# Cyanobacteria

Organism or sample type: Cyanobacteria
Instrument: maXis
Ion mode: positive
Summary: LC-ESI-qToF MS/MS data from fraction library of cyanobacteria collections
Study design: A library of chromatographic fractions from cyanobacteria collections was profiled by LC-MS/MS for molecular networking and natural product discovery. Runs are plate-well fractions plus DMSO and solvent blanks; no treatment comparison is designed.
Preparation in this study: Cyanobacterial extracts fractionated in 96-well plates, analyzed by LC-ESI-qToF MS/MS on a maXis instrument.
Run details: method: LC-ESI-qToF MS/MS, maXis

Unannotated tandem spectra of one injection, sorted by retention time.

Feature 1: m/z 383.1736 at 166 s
```text
107.0896(25)
113.0641(21)
115.0717(23)
124.0727(24)
127.1125(22)
175.1134(21)
181.0899(24)
195.1028(22)
196.0624(24)
196.1042(29)
196.2127(24)
221.0759(30)
223.0940(50)
229.0371(23)
241.1023(30)
285.9392(26)
290.1505(36)
307.1490(63)
307.1781(25)
309.1378(23)
311.1563(24)
323.1477(25)
337.1688(62)
349.1963(30)
361.0833(22)
363.1815(28)
365.1956(30)
381.1883(100)
```

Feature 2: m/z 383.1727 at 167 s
```text
105.0363(7)
118.0782(10)
143.0897(7)
147.0408(7)
154.0855(8)
195.1008(26)
207.1008(10)
223.0944(25)
233.1220(7)
235.1365(8)
248.1078(7)
252.1304(7)
263.1344(7)
282.0964(7)
289.1281(7)
293.1422(8)
304.1379(7)
308.1637(7)
319.1897(7)
322.1358(7)
326.1741(12)
337.1619(26)
338.1663(8)
346.1579(7)
360.2484(7)
364.1968(12)
365.1927(17)
381.1909(100)
```

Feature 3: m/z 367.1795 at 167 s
```text
111.0295(16)
121.0613(16)
153.0498(18)
174.0881(17)
175.0451(15)
187.0873(14)
191.0821(18)
203.1072(18)
207.0984(33)
214.9970(15)
227.0750(15)
229.0765(20)
247.0902(15)
247.1809(15)
271.1817(20)
275.0951(15)
277.1394(16)
281.1147(17)
287.0577(16)
291.1550(15)
309.1486(18)
317.1346(18)
319.1519(20)
330.1935(15)
347.1965(17)
349.2044(15)
365.1527(15)
365.1933(100)
```

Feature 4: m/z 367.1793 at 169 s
```text
117.0944(5)
127.1137(6)
129.0733(9)
132.9894(6)
136.0914(6)
177.0916(8)
190.0440(6)
195.0966(10)
198.1357(6)
199.0779(6)
205.0810(11)
229.0871(7)
233.1241(6)
251.1309(10)
266.9810(8)
275.1326(6)
282.1501(5)
290.1477(6)
291.1417(7)
303.0911(7)
308.9774(5)
311.1107(5)
323.2020(6)
329.1731(8)
347.1800(5)
349.2058(6)
365.0955(7)
365.1949(100)
```

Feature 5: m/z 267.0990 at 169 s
```text
107.0548(35)
111.0716(44)
117.0715(40)
121.0995(39)
129.0660(32)
130.1591(36)
137.0262(52)
149.0551(33)
165.0912(56)
166.0469(46)
171.1015(43)
175.1163(37)
185.1317(43)
193.0915(35)
195.0721(39)
204.9577(34)
221.1059(34)
221.1532(35)
222.1605(40)
223.1790(33)
229.2062(35)
235.1306(55)
241.0750(36)
247.1029(35)
247.1348(63)
249.1548(53)
251.1218(39)
265.1380(100)
```

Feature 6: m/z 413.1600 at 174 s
```text
72.0102(22)
105.0720(33)
106.0402(21)
107.0487(22)
133.1043(21)
163.0759(21)
165.0752(21)
166.1036(24)
182.0273(21)
183.0327(30)
208.0807(29)
227.0096(22)
236.0900(21)
249.1061(32)
261.1835(20)
262.0171(23)
279.2368(23)
283.0962(21)
319.0625(20)
333.1660(21)
337.1659(20)
352.3130(24)
375.2683(23)
377.1247(26)
392.1958(21)
410.2226(21)
411.0689(23)
411.2229(100)
```

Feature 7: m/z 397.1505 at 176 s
```text
107.0871(22)
147.0541(24)
163.0708(28)
182.0865(23)
195.0979(53)
207.1002(52)
221.1102(24)
225.1247(23)
229.0753(35)
233.1096(30)
237.0720(67)
249.1073(47)
251.1169(32)
252.0259(23)
263.1992(22)
267.1175(31)
293.1350(27)
294.1136(35)
316.2004(44)
317.2097(27)
351.1442(49)
352.1450(23)
359.2126(29)
363.1725(29)
381.1481(24)
395.1680(28)
395.2069(42)
395.2424(100)
```

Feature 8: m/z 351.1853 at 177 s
```text
160.0482(4)
160.1288(5)
167.1084(4)
223.0424(6)
251.1357(5)
255.1643(5)
268.1301(4)
268.8116(5)
273.1498(5)
277.2152(5)
317.2047(5)
331.1730(5)
333.1612(7)
333.2030(5)
349.1969(100)
```

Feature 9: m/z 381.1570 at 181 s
```text
133.1026(32)
137.0991(22)
147.1190(23)
152.0741(22)
172.0750(22)
174.0672(24)
181.0858(36)
190.0686(22)
195.0990(33)
199.1480(22)
207.0963(35)
209.1138(25)
217.0824(24)
221.0170(26)
230.0172(22)
233.1173(32)
239.0912(55)
245.1205(23)
305.1348(31)
325.1831(25)
333.1181(34)
335.1501(28)
347.1849(43)
348.1841(23)
361.1591(69)
378.2764(25)
379.1710(100)
379.2194(50)
```

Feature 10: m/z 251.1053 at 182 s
```text
99.0508(10)
125.0634(10)
131.0836(19)
145.0627(12)
147.1184(10)
152.0692(15)
157.0864(10)
163.1569(11)
173.0972(10)
177.0968(10)
187.1445(17)
196.1743(10)
202.0990(11)
205.1258(11)
207.0683(10)
211.2700(11)
217.1227(10)
219.1000(10)
231.1369(11)
233.1149(17)
233.1555(19)
234.1626(10)
234.9993(11)
235.1301(10)
237.1058(11)
249.1085(100)
249.1489(29)
249.1748(13)
```

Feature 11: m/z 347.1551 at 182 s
```text
95.0918(33)
109.0758(31)
123.0664(38)
129.0784(34)
141.0264(37)
145.0699(35)
149.0959(31)
161.1021(35)
165.1302(35)
172.1220(33)
175.1110(51)
213.0925(35)
214.1518(40)
237.1763(33)
259.1339(38)
267.1435(36)
275.2002(41)
277.2136(43)
287.1118(39)
296.1712(32)
299.1614(34)
301.1403(33)
312.2069(32)
317.1703(32)
329.1756(37)
345.1655(100)
345.2100(43)
345.2480(34)
```

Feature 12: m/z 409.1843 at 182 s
```text
153.0949(16)
167.0658(15)
207.1428(14)
219.1795(15)
225.0929(15)
233.0801(23)
237.1732(14)
239.1819(14)
249.1088(16)
250.1463(18)
251.1639(19)
275.2004(100)
277.1354(16)
291.1977(24)
292.2065(18)
293.2151(38)
309.1761(15)
322.1153(15)
327.1490(15)
331.2323(14)
333.2077(24)
340.1938(16)
355.1931(29)
364.1531(26)
365.1912(48)
394.2356(20)
407.2108(44)
407.2608(18)
```

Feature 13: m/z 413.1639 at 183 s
```text
109.0675(7)
155.1141(7)
168.0069(7)
178.1047(7)
195.1014(12)
219.1400(9)
233.1208(9)
235.1309(10)
249.1484(7)
250.1228(8)
262.1517(10)
264.1762(7)
275.2013(9)
277.2203(10)
279.1628(14)
299.1974(9)
333.2066(29)
334.2105(14)
335.1796(8)
335.2266(22)
341.2209(7)
351.1744(8)
365.1969(29)
366.1650(7)
366.1964(9)
393.2271(9)
411.1779(24)
411.2357(100)
```

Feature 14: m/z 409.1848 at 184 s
```text
137.0962(54)
149.0977(36)
159.1207(48)
167.0648(49)
171.1037(39)
177.1367(41)
181.0830(54)
193.0847(39)
211.1112(47)
223.1306(42)
275.1265(41)
275.2004(100)
291.1935(44)
291.2246(39)
292.1935(38)
306.1820(53)
326.1711(44)
333.2003(40)
335.1883(53)
353.1958(49)
355.1928(62)
356.1983(36)
365.1915(98)
379.1676(39)
391.2128(48)
393.2288(65)
395.1848(41)
407.2066(82)
```

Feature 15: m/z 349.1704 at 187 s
```text
105.0670(8)
114.0716(6)
119.0838(8)
129.0694(8)
133.0646(7)
150.1004(9)
170.1100(5)
182.1559(7)
183.1198(6)
189.0859(9)
189.1836(6)
203.1392(9)
207.0991(35)
208.1077(9)
215.1052(7)
244.1504(6)
247.1140(5)
259.1282(7)
262.1541(34)
262.7510(6)
285.1884(10)
303.1550(17)
307.1544(5)
321.0913(5)
329.1641(7)
331.1900(16)
333.2058(9)
347.1845(100)
```

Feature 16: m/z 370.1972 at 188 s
```text
111.0422(17)
161.0934(17)
204.1097(17)
207.1066(20)
209.1177(26)
212.1705(19)
233.0755(26)
235.1489(19)
237.0825(19)
248.1753(17)
253.1610(39)
260.1390(17)
262.1230(19)
272.1771(19)
281.1341(100)
281.1794(18)
282.1398(21)
291.1689(18)
297.1893(18)
308.1386(20)
312.0526(19)
319.2185(17)
333.1437(17)
334.2087(25)
335.2166(24)
351.2177(35)
355.1889(25)
368.1483(23)
```

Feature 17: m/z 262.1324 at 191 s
```text
97.0666(38)
107.0885(33)
109.0715(30)
117.0771(33)
121.0286(30)
121.0964(45)
130.0887(33)
137.0984(61)
146.0686(32)
154.0782(34)
157.1038(30)
159.0779(36)
179.1124(62)
181.1220(27)
186.1034(28)
190.1399(39)
195.0748(35)
197.1190(100)
201.0254(28)
203.1060(64)
205.0146(28)
208.0746(27)
211.0040(27)
217.0824(93)
218.0896(28)
223.0214(28)
232.1134(27)
247.1376(30)
```

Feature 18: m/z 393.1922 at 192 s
```text
109.0196(22)
117.0685(23)
119.0468(22)
121.0986(25)
123.0819(23)
135.0811(33)
138.0974(22)
139.0414(26)
155.0831(23)
163.0680(23)
195.1034(43)
207.0956(72)
214.1229(39)
229.0856(23)
245.0925(22)
245.1268(22)
249.1097(28)
250.1463(23)
294.2156(22)
304.1589(24)
305.1391(27)
309.1658(53)
316.1991(25)
339.1645(25)
375.1481(24)
377.1936(31)
377.2323(43)
391.2049(100)
```

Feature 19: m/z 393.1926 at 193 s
```text
110.9772(14)
131.0802(20)
142.9431(14)
149.0214(16)
169.1097(15)
195.1006(19)
207.0980(100)
210.0974(16)
214.1199(23)
235.1335(32)
239.1329(19)
263.1324(21)
265.1108(17)
267.1180(28)
277.1719(15)
291.2028(17)
292.1935(17)
293.2096(15)
294.1365(16)
300.2018(20)
303.1531(21)
306.1803(20)
309.1674(42)
361.7876(14)
372.7087(15)
375.2113(27)
391.1586(24)
391.2087(70)
```

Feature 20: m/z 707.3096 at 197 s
```text
205.0867(5)
205.1166(4)
207.0994(47)
208.1006(8)
211.0658(5)
229.0779(7)
241.0712(4)
261.1440(10)
263.1305(4)
293.1003(4)
319.1543(9)
347.1562(5)
349.1966(4)
363.1784(8)
365.1938(100)
366.1944(28)
367.2033(8)
371.1822(5)
381.1587(4)
```

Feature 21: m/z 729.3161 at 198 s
```text
139.0396(13)
145.1042(13)
183.1166(18)
197.0147(14)
207.0963(22)
217.0825(22)
229.0806(49)
238.1391(13)
247.0881(18)
249.1506(15)
253.0669(12)
291.2113(13)
339.1810(12)
341.1327(16)
341.1647(14)
365.1949(48)
366.1967(15)
367.1338(13)
383.2130(16)
387.1755(100)
388.1774(20)
390.2686(12)
391.2072(23)
393.2253(31)
395.1672(20)
405.1787(14)
405.2853(12)
457.1747(13)
```

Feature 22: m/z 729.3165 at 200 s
```text
195.0994(12)
205.0811(14)
207.0979(14)
229.0802(94)
262.1498(15)
295.1247(19)
315.1671(18)
341.1383(16)
353.1677(20)
362.1222(18)
363.1559(13)
365.1950(42)
365.2711(15)
366.1977(14)
385.1635(14)
387.1731(100)
388.1846(15)
389.2304(17)
390.2593(13)
391.2085(78)
393.2239(55)
393.6764(12)
395.1679(33)
395.2368(14)
397.1820(16)
403.1630(14)
407.2048(12)
409.2317(17)
```

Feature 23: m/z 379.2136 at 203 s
```text
81.0229(15)
109.0656(14)
197.0468(15)
198.0773(16)
201.0288(18)
201.1304(14)
209.1270(18)
211.0629(43)
213.0734(14)
223.0674(27)
227.0457(17)
229.0745(29)
233.1216(17)
239.0556(24)
241.0749(26)
243.1779(16)
247.0823(25)
249.0812(16)
255.0836(15)
261.0374(15)
333.1644(17)
335.1270(23)
351.2049(16)
361.1045(20)
363.2724(17)
364.2452(17)
377.1788(23)
377.2265(100)
```

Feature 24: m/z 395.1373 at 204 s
```text
135.1128(15)
153.0602(16)
153.0940(32)
153.9650(16)
163.0354(15)
195.1059(16)
206.1235(16)
207.0998(62)
208.1096(21)
223.0844(16)
225.1249(16)
227.0308(17)
231.1025(15)
235.0945(17)
243.0848(15)
243.1686(15)
248.1776(16)
265.1308(18)
267.1349(16)
289.1832(15)
305.1357(15)
319.1558(16)
328.2125(16)
331.2040(15)
332.1877(17)
349.1680(26)
349.2610(15)
393.2186(100)
```

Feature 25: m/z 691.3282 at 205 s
```text
187.0751(7)
207.0985(17)
234.1213(4)
247.1311(10)
301.1432(7)
319.1501(5)
330.1781(7)
331.1886(5)
347.1823(28)
348.1873(9)
349.1980(100)
350.2011(14)
351.2093(11)
365.1931(63)
366.1957(13)
379.2443(5)
```

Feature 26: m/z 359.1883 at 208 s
```text
95.0832(26)
105.0683(24)
107.0867(32)
110.9753(22)
111.0819(36)
119.0868(37)
121.1024(41)
122.0731(22)
127.0744(22)
135.1138(26)
160.1232(23)
171.1039(27)
197.1348(22)
200.0705(23)
206.1680(25)
211.1374(29)
217.1210(29)
243.1002(21)
249.0810(24)
249.1774(23)
257.1249(24)
265.1766(22)
274.1883(48)
275.1952(29)
280.1920(22)
292.2030(100)
293.2043(36)
307.2281(23)
```

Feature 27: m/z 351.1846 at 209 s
```text
121.9633(21)
150.0763(21)
157.1025(23)
186.1093(20)
191.0986(31)
204.1505(21)
207.0978(51)
209.1058(22)
211.0641(23)
236.1667(28)
253.1679(23)
259.1553(20)
263.1246(31)
274.1510(22)
279.1549(21)
282.1508(21)
288.1757(21)
289.1878(21)
291.1594(25)
304.1606(22)
307.2144(21)
314.1731(23)
316.1995(51)
317.2090(44)
325.1447(26)
333.2102(23)
349.1629(30)
349.1991(100)
```

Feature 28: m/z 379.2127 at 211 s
```text
141.0743(8)
150.0912(8)
164.0688(9)
181.0518(9)
200.1189(8)
203.1110(8)
227.1841(8)
229.0746(8)
235.1376(15)
236.1387(21)
246.1258(8)
249.0847(9)
255.0906(8)
258.1540(12)
275.1724(8)
277.1697(8)
287.1231(8)
301.0747(8)
305.1813(8)
307.1730(8)
309.1218(9)
313.1304(8)
313.2290(8)
323.1246(8)
343.2668(10)
347.1599(8)
363.1388(11)
377.2296(100)
```

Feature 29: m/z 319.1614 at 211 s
```text
105.0714(98)
147.1149(50)
162.9721(59)
167.1057(57)
169.1077(58)
181.0009(50)
190.1407(62)
191.1408(54)
195.0562(51)
205.1608(53)
211.1445(61)
216.1140(66)
225.0984(51)
251.0861(65)
260.8691(53)
273.1928(53)
281.1716(55)
283.2074(100)
285.2481(52)
286.1327(67)
293.1801(59)
294.1554(52)
302.0089(53)
303.1552(57)
303.1947(60)
317.1263(53)
317.2114(83)
317.2602(60)
```

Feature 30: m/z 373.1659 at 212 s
```text
147.0810(33)
147.1148(52)
166.1373(31)
179.0732(33)
181.0517(31)
191.0613(31)
219.1008(50)
221.1097(48)
228.1450(35)
237.0773(39)
247.1371(33)
253.1112(35)
263.2043(53)
273.1933(36)
275.2004(100)
284.1736(35)
287.1252(70)
289.1463(35)
291.1831(52)
291.1956(49)
293.2062(48)
296.9536(33)
298.1584(35)
311.2212(36)
334.2099(38)
353.2386(43)
356.1923(47)
371.1904(34)
```

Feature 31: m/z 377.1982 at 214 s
```text
173.0484(28)
183.1149(31)
189.1624(27)
191.0665(26)
195.1395(33)
201.1391(25)
210.1184(27)
224.1261(28)
231.1059(25)
231.1724(27)
235.1357(29)
242.1398(28)
250.1599(27)
251.1018(34)
255.1096(31)
257.1956(28)
261.1198(25)
263.2076(25)
265.1319(26)
273.0967(29)
278.1312(27)
293.1733(31)
294.1826(28)
303.1109(30)
307.1819(28)
309.1710(35)
345.1865(27)
375.2069(100)
```

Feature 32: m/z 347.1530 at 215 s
```text
105.0348(24)
121.0642(28)
123.0075(24)
123.0848(23)
131.0846(28)
139.0726(24)
145.1015(35)
167.0906(25)
183.1411(23)
187.0746(72)
207.1024(35)
219.1172(23)
222.1171(29)
229.1170(30)
233.1496(26)
236.1336(23)
259.1271(26)
261.1094(54)
271.1636(35)
274.1503(23)
285.2148(25)
289.1421(28)
301.1387(100)
303.1573(37)
329.1714(33)
330.1895(30)
331.1887(29)
345.2065(31)
```

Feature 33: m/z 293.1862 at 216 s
```text
91.0544(23)
95.0854(16)
107.0831(30)
109.1000(18)
119.0815(22)
125.0952(21)
135.0818(21)
137.0964(16)
147.0836(24)
147.1143(29)
159.1172(17)
160.1358(28)
163.1451(18)
164.1200(17)
165.0945(26)
183.0996(21)
209.1130(18)
217.1579(23)
221.1503(20)
247.2132(17)
257.1920(27)
265.2201(18)
273.2201(16)
275.2015(100)
276.2091(59)
277.2156(31)
291.1574(18)
291.1926(47)
```

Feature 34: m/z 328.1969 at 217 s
```text
109.1177(33)
111.0699(27)
119.0848(45)
123.0757(27)
126.0695(29)
131.0898(27)
133.0669(50)
134.0660(31)
135.0808(49)
137.0983(31)
138.1015(41)
143.0785(29)
146.1077(35)
147.1133(72)
166.0987(29)
169.1077(36)
171.1113(28)
207.1350(32)
225.1551(32)
233.1579(32)
252.1675(94)
262.1562(33)
271.0977(27)
275.1963(60)
291.1834(46)
292.1996(33)
293.0711(30)
326.1665(100)
```

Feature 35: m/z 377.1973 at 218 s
```text
95.9351(25)
117.0711(28)
135.1325(27)
155.1136(36)
173.1396(28)
179.0650(26)
196.1553(27)
198.0942(28)
201.1446(48)
206.1251(27)
235.1310(100)
246.1224(49)
253.0541(25)
260.1590(25)
261.1164(28)
264.2512(26)
275.1980(24)
290.1848(32)
290.7759(27)
292.1518(26)
295.2278(24)
298.1479(31)
332.1865(24)
333.1656(31)
335.1380(25)
355.1841(25)
359.2120(24)
375.2067(78)
```

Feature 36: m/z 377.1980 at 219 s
```text
165.0847(18)
171.1060(9)
189.0889(10)
191.0677(14)
216.8692(9)
228.1036(12)
229.0700(10)
233.0762(9)
235.1298(52)
236.1387(18)
246.1237(10)
247.1287(11)
263.1235(14)
263.1848(9)
275.1325(9)
277.2193(21)
290.1879(19)
291.1639(10)
291.1885(14)
293.2140(11)
309.1700(16)
331.1942(15)
332.1974(10)
341.2087(10)
357.2009(10)
358.1982(12)
375.1198(13)
375.2156(100)
```

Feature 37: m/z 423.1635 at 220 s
```text
115.0368(48)
131.0897(48)
139.0360(73)
139.0583(41)
163.0457(42)
165.0872(41)
179.0677(48)
194.0402(42)
205.0153(42)
225.0236(44)
232.0987(51)
239.0699(43)
239.1116(49)
248.1370(49)
251.0988(43)
253.1098(41)
261.1100(43)
285.0732(51)
289.1800(50)
320.2299(42)
343.2271(52)
345.2122(77)
348.1837(44)
349.2315(46)
356.1411(42)
359.2497(43)
384.2028(53)
421.2545(100)
```

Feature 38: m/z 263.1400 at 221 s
```text
95.0852(29)
105.0672(21)
107.0879(24)
132.0894(23)
140.8520(23)
158.0781(24)
161.1303(21)
167.0848(23)
169.1074(29)
179.0383(23)
184.1167(22)
189.1267(24)
194.0206(23)
207.1060(31)
207.1261(24)
211.0675(23)
216.1019(28)
219.0488(25)
219.1225(25)
222.1017(30)
225.1786(27)
229.0832(30)
235.1738(24)
236.0902(20)
236.1299(20)
261.1333(100)
261.1876(32)
261.2405(41)
```

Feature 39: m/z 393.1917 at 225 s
```text
125.0949(9)
165.9447(9)
179.1049(14)
191.0651(20)
194.1261(11)
195.1243(9)
207.0973(16)
222.1607(11)
223.1646(14)
235.1303(77)
247.1327(18)
249.1446(49)
250.1545(100)
251.1598(15)
252.1631(14)
263.1628(9)
289.1768(15)
289.9924(9)
291.1548(9)
306.1820(36)
307.1978(14)
338.1806(14)
347.1857(25)
374.2246(9)
375.2084(10)
391.1417(21)
391.2010(26)
391.2411(11)
```

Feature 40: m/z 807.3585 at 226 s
```text
105.0692(5)
119.0837(4)
205.0835(4)
215.0589(5)
243.1003(4)
250.1524(6)
251.1613(5)
296.9121(4)
340.1469(4)
353.1766(4)
375.2178(6)
393.2245(36)
394.2285(7)
397.1696(4)
433.2219(6)
435.2260(4)
437.1934(100)
437.2503(5)
438.1939(43)
439.1922(6)
454.1737(7)
496.0915(5)
599.2789(4)
```

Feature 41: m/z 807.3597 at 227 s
```text
223.1232(7)
237.0881(7)
241.1313(7)
249.1410(8)
302.1504(8)
330.9219(7)
336.1551(7)
341.1314(9)
352.1679(8)
367.1450(8)
375.2149(7)
393.2242(44)
393.2773(8)
394.2224(10)
395.2291(10)
430.3374(8)
436.2856(8)
437.0756(7)
437.1926(100)
438.1890(48)
439.2018(15)
439.3166(9)
453.1609(9)
461.0544(8)
484.7486(7)
517.2080(8)
563.3630(7)
633.3174(8)
```

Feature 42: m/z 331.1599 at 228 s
```text
117.0712(38)
119.0893(50)
129.0689(38)
134.1098(43)
135.0840(38)
145.1025(48)
146.0765(41)
151.1046(39)
162.0538(36)
189.1323(41)
203.1464(38)
204.1872(41)
211.1552(54)
228.0697(42)
251.1684(37)
265.1579(38)
269.1833(42)
288.1592(38)
291.0953(37)
291.1971(44)
311.1617(42)
311.2389(42)
312.2050(64)
313.1777(100)
315.1905(94)
316.2029(43)
329.1737(72)
329.2157(74)
```

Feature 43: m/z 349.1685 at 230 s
```text
107.0115(23)
137.0554(26)
163.1476(19)
177.0911(19)
191.1025(25)
195.1028(23)
196.1103(27)
206.1289(100)
207.0960(31)
207.1310(33)
221.1134(29)
235.1298(72)
236.1404(20)
247.0914(43)
251.1226(33)
261.1107(60)
262.1123(18)
265.1767(20)
273.1550(20)
273.1879(28)
291.1599(33)
303.1571(20)
313.1774(18)
315.2010(22)
331.1902(45)
332.1958(24)
335.2297(17)
347.1859(45)
```

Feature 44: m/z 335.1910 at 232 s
```text
95.0503(22)
121.0659(22)
133.0678(25)
141.0703(38)
145.1018(46)
155.0680(26)
165.1255(22)
184.9926(25)
186.1067(24)
211.1449(31)
217.0847(37)
217.1593(26)
251.1646(38)
281.1991(30)
287.2037(26)
291.2264(25)
299.1989(29)
300.1981(34)
301.2108(43)
302.2178(23)
303.1567(100)
315.1968(29)
316.2044(44)
317.2109(57)
318.2162(40)
319.2306(36)
320.2148(25)
333.2011(72)
```

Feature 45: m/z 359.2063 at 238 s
```text
109.1034(47)
125.0259(42)
133.0953(43)
141.1237(40)
147.0809(43)
153.0922(54)
161.1000(41)
166.0550(44)
175.1484(44)
188.1256(46)
195.1310(39)
205.1188(46)
209.0436(48)
247.0629(52)
261.2224(42)
264.1346(42)
275.1654(53)
281.9452(40)
283.2080(42)
288.9193(41)
298.1272(60)
321.2062(41)
323.1976(45)
324.2626(52)
336.9106(47)
357.1255(41)
357.2012(100)
357.3173(48)
```

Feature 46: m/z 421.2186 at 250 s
```text
126.0649(42)
134.9890(45)
149.0197(37)
183.1002(35)
185.1360(38)
213.0066(35)
220.0987(36)
220.9289(38)
225.9910(41)
229.0501(38)
251.1677(45)
257.1109(46)
291.1978(38)
310.8172(42)
314.1801(38)
318.1854(41)
339.2118(48)
341.1827(55)
345.1301(41)
350.8894(36)
355.1803(36)
361.2363(80)
372.1489(38)
381.2019(50)
382.2509(39)
383.1462(38)
393.2495(36)
419.2392(100)
```

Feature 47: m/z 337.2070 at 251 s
```text
91.0565(15)
107.0466(14)
119.0491(13)
119.0838(13)
141.0951(13)
149.0977(17)
177.0890(13)
192.1539(16)
195.1028(15)
202.0940(12)
203.1443(13)
212.1590(15)
215.1403(12)
218.0630(13)
219.1516(17)
237.0998(12)
240.1737(12)
245.1893(15)
263.1195(13)
267.1112(16)
303.2471(14)
317.2259(22)
319.2321(24)
320.2495(15)
321.2391(14)
322.2155(13)
335.2196(100)
335.2535(13)
```

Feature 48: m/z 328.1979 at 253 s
```text
128.0700(14)
131.0848(18)
141.0655(15)
143.0876(14)
145.1037(32)
156.0955(15)
173.1409(19)
174.1366(14)
175.1454(15)
183.1241(16)
193.1012(15)
193.1194(14)
195.1223(16)
197.1328(21)
209.0835(16)
211.1393(36)
225.1708(17)
231.8923(14)
239.1757(14)
249.1407(30)
250.1465(15)
267.2080(100)
268.2085(23)
285.2787(15)
292.2498(16)
294.1408(14)
304.0759(15)
310.2009(16)
```

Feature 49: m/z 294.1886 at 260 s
```text
80.1152(28)
107.0855(29)
107.9666(27)
128.1395(22)
134.9769(22)
143.1182(26)
147.1117(31)
157.0837(27)
160.1330(100)
169.1250(22)
179.0696(34)
186.8722(26)
195.1358(33)
215.0319(24)
219.0981(27)
225.0315(29)
232.0525(32)
236.9768(32)
239.0983(23)
241.1889(33)
248.9389(27)
253.1226(28)
254.9494(24)
275.1082(29)
277.2245(32)
279.2227(36)
292.1913(24)
292.2151(29)
```

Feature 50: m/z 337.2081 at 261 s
```text
96.0886(41)
109.0318(37)
111.0797(37)
135.1179(47)
163.1185(48)
167.1381(45)
181.1551(37)
184.0997(44)
187.0734(38)
197.0918(40)
200.1486(40)
235.1361(38)
241.2567(43)
249.1083(37)
254.9270(46)
255.2098(37)
263.2065(36)
269.0490(43)
289.0871(41)
289.2090(100)
291.1885(65)
297.0822(37)
300.1942(41)
304.1930(43)
319.1750(44)
320.2375(36)
335.1762(52)
335.2168(43)
```

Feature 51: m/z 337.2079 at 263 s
```text
107.0757(20)
109.0673(25)
147.1190(26)
162.1443(23)
166.1038(19)
177.1046(22)
187.1390(21)
205.1598(20)
208.1290(19)
215.1487(19)
220.1776(22)
233.1664(19)
247.1308(19)
259.0839(19)
260.1163(23)
269.2746(20)
270.1112(20)
283.1736(19)
285.1862(21)
293.1447(20)
299.1997(36)
305.2216(21)
309.1836(21)
317.2094(23)
325.1686(22)
333.2110(21)
335.1710(19)
335.2187(100)
```
